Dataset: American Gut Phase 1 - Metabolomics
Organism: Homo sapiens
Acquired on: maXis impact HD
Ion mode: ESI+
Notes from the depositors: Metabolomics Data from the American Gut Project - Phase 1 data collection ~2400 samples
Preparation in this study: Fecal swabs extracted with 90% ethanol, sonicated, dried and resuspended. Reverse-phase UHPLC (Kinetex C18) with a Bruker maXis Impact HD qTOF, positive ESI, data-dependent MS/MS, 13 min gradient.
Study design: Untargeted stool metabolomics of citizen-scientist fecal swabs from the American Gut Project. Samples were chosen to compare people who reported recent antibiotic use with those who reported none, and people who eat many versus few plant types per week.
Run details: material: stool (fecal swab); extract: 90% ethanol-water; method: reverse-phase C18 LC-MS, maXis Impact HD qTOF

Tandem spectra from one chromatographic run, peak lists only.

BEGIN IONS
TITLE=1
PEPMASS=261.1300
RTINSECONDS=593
261.129 100
259.260 3
204.063 3
190.085 4
188.076 5
175.062 18
159.063 2
147.073 3
146.057 4
126.104 4
126.026 5
121.102 4
90.975 3
88.069 5
END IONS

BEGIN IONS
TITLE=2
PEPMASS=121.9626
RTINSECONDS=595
122.095 100
122.067 43
121.963 42
121.068 27
END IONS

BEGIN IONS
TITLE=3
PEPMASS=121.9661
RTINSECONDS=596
121.966 100
118.939 8
105.072 6
END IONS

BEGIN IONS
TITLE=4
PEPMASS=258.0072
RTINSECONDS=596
241.087 8
239.149 6
215.125 7
214.066 8
201.128 7
190.966 6
190.898 13
190.024 15
188.067 11
175.095 7
147.008 10
146.059 12
105.989 10
104.009 15
103.983 6
90.975 100
87.976 15
END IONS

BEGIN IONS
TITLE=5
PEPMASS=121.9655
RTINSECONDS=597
121.963 100
95.055 9
END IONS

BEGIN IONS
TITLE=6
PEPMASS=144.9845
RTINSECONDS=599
133.957 4
132.964 2
131.961 16
121.965 100
103.957 2
103.048 2
85.039 3
END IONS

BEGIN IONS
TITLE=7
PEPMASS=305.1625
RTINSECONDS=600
303.140 25
302.998 21
259.001 16
217.094 28
212.234 75
212.198 24
205.117 29
190.018 20
170.029 100
168.041 73
167.023 30
165.099 20
161.023 18
151.012 33
147.012 20
123.870 13
121.073 19
104.010 26
101.070 19
91.055 34
87.978 15
END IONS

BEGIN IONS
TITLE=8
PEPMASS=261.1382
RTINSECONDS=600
215.996 35
204.986 27
202.130 34
190.108 48
188.072 47
175.063 100
146.059 77
126.028 37
118.063 44
115.053 29
90.975 61
END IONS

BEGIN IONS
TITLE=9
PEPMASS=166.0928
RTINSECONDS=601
166.096 100
150.064 2
148.086 4
125.105 3
125.082 10
124.086 72
124.058 3
123.079 7
121.102 3
118.031 4
83.056 3
80.946 2
END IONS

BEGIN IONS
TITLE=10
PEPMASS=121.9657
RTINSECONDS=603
121.965 100
91.945 11
END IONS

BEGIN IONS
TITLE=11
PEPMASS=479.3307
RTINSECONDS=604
479.325 100
419.239 11
412.929 6
410.992 11
351.268 7
347.256 8
344.858 5
312.271 6
311.137 11
311.008 6
284.973 6
268.940 9
256.285 8
243.936 11
242.928 13
226.959 18
158.962 11
126.939 6
124.939 8
121.970 9
98.985 7
90.978 13
87.975 10
END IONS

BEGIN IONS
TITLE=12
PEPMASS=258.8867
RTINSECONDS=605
257.300 5
257.136 11
218.139 13
214.115 6
205.170 5
191.911 7
191.116 8
190.022 22
189.070 5
188.074 9
176.071 10
175.061 11
161.067 5
147.990 5
147.011 21
105.007 8
104.005 17
90.975 100
87.975 7
END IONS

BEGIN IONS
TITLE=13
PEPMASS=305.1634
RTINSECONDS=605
303.230 27
303.138 100
302.915 41
263.119 25
257.999 30
239.131 30
238.950 32
215.004 32
213.245 53
212.237 96
192.021 32
191.019 29
190.021 97
184.088 25
170.965 44
170.029 34
168.042 29
155.959 23
151.112 44
151.013 30
118.089 48
104.006 22
91.052 81
80.946 48
END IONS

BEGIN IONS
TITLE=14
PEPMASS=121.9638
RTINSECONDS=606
121.965 100
107.057 18
END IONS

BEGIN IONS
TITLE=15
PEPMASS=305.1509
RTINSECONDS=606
303.132 29
302.976 13
278.247 19
258.999 19
258.005 16
247.171 15
213.250 17
212.236 25
191.015 17
190.016 100
168.038 55
151.007 35
121.014 16
120.083 17
113.059 32
91.052 77
82.028 22
END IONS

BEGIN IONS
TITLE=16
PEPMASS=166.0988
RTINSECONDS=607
166.097 100
151.015 2
148.078 4
147.093 3
125.076 10
124.085 99
124.061 3
123.076 4
122.085 3
110.087 4
110.072 3
109.001 2
107.047 3
85.039 4
84.045 3
END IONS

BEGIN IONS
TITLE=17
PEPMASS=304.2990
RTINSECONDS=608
304.302 100
302.323 4
286.299 5
284.973 5
261.140 4
258.996 4
213.234 4
212.233 12
203.030 5
191.007 4
190.891 4
190.019 14
170.030 9
168.035 18
151.009 8
149.127 5
147.008 11
134.996 3
132.981 3
118.967 5
109.000 5
104.005 8
101.070 9
91.051 22
90.976 4
87.976 7
END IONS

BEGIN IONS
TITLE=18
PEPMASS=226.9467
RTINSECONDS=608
186.104 3
184.162 3
158.963 23
141.099 2
127.093 3
90.998 4
90.976 100
END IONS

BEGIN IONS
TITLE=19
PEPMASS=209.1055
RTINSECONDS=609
190.099 7
168.079 9
167.134 10
166.114 7
165.110 6
164.111 6
150.066 100
140.970 10
110.063 7
END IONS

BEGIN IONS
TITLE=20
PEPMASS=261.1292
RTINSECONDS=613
261.131 100
220.183 6
188.072 6
176.064 9
175.054 5
158.959 5
138.100 5
131.014 5
126.026 6
92.985 5
91.100 5
90.976 10
77.949 7
END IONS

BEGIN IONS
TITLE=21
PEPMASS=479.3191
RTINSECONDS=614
479.321 100
465.386 5
446.261 4
435.260 6
434.435 5
421.225 4
419.239 4
412.192 5
406.409 3
384.764 3
363.001 4
353.272 5
343.022 4
341.216 3
340.970 8
307.091 4
298.012 4
276.989 3
276.950 4
254.050 4
238.857 5
216.925 5
206.085 3
197.969 4
195.970 4
158.965 11
156.980 4
147.007 5
142.947 4
137.006 5
135.002 5
124.934 5
120.981 4
107.964 4
90.979 7
89.059 4
END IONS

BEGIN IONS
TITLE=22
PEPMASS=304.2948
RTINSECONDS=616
302.305 20
284.971 20
215.006 23
213.232 28
212.238 100
212.211 16
190.020 92
168.033 46
149.067 32
148.932 21
107.066 23
91.052 42
87.996 38
87.971 42
END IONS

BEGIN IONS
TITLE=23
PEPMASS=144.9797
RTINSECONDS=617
144.981 25
131.961 18
121.965 100
END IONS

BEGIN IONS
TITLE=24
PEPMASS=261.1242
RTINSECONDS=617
202.969 63
179.092 51
175.057 63
173.116 83
102.964 100
91.979 83
END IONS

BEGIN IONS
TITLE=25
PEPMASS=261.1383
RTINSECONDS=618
218.094 25
179.112 29
175.059 72
143.136 29
140.045 28
126.027 27
90.977 100
END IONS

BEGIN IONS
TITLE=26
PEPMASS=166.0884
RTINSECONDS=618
149.060 3
148.083 9
137.076 3
136.088 2
125.087 4
125.068 10
124.085 100
123.079 2
107.046 2
84.043 3
83.063 6
END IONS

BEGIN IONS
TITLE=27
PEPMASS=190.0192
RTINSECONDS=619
190.017 5
175.105 7
174.109 8
150.102 7
148.085 16
147.012 27
146.057 5
125.069 6
121.965 5
107.058 8
104.008 100
87.976 23
END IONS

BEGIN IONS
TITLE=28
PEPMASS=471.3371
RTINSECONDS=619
469.387 14
469.305 16
468.413 26
434.010 13
403.888 18
397.791 20
334.946 12
326.875 16
302.935 16
301.013 17
300.054 13
254.047 12
235.027 14
234.010 15
233.025 100
230.993 23
215.997 12
212.042 21
170.025 15
158.960 44
149.124 21
140.064 15
101.067 18
90.978 12
80.946 12
END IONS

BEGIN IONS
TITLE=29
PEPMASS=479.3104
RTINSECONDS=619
476.312 50
419.027 55
415.462 39
408.212 41
351.162 39
350.185 55
312.171 36
311.132 82
309.113 55
292.219 59
289.137 41
239.992 57
228.077 55
225.136 75
216.923 57
184.049 57
170.029 66
162.996 55
158.944 82
119.974 52
116.995 52
98.982 100
80.950 75
END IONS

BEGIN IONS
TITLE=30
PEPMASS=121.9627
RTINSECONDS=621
121.963 100
98.949 8
END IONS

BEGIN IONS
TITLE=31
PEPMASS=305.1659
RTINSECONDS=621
303.137 84
283.013 24
264.994 20
262.989 15
258.005 16
257.261 23
255.062 30
215.003 15
212.809 16
212.235 79
191.017 23
190.021 90
178.999 17
172.992 32
170.028 59
168.036 43
163.038 26
162.999 41
155.962 23
151.010 100
113.050 21
104.005 43
91.050 41
87.977 47
84.885 22
END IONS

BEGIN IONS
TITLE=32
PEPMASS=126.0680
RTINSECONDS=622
126.065 100
124.085 37
107.064 10
99.094 19
84.053 10
END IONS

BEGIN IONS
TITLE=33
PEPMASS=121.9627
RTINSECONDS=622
121.965 100
107.060 6
104.050 5
95.065 4
END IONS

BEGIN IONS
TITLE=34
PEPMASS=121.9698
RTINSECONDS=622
107.062 100
80.937 45
END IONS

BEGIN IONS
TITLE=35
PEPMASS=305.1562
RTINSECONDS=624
305.158 100
303.308 2
303.139 2
258.008 5
257.965 2
248.153 4
229.060 3
212.239 10
195.033 3
191.007 4
190.022 16
175.036 2
170.027 9
169.037 4
168.037 13
152.006 2
151.010 7
107.965 2
91.052 2
87.978 2
END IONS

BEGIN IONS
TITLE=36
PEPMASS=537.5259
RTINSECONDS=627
537.530 50
498.266 5
479.327 20
467.257 6
417.257 6
415.194 7
366.272 6
357.196 10
355.138 6
333.154 6
327.337 6
325.998 6
325.129 6
319.060 8
318.788 5
311.291 5
300.308 6
299.976 5
299.308 14
290.964 7
283.283 8
282.279 100
281.300 17
278.323 5
270.277 5
256.257 10
240.908 6
239.983 18
233.022 5
186.996 6
180.988 11
162.998 5
147.015 12
137.087 7
101.066 8
87.979 7
END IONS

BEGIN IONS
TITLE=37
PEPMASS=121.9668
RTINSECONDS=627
121.965 100
101.476 15
END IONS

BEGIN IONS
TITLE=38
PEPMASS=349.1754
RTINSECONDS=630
349.179 100
347.189 9
317.110 4
279.003 6
253.026 6
240.117 8
219.085 7
216.099 4
204.146 7
140.974 6
END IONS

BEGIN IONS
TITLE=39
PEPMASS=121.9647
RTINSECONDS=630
121.965 100
121.074 8
121.051 7
END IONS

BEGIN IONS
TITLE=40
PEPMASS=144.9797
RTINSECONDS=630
144.979 24
133.958 2
131.960 22
123.962 3
121.965 100
END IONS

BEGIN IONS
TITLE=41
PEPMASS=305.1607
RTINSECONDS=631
305.156 100
303.145 5
268.112 3
262.033 2
259.000 4
258.011 6
237.048 3
228.146 3
215.007 7
212.236 8
197.118 3
190.017 27
189.992 3
170.025 7
168.038 24
167.036 3
166.090 2
164.001 7
155.959 5
150.998 3
147.017 2
90.973 6
87.975 10
END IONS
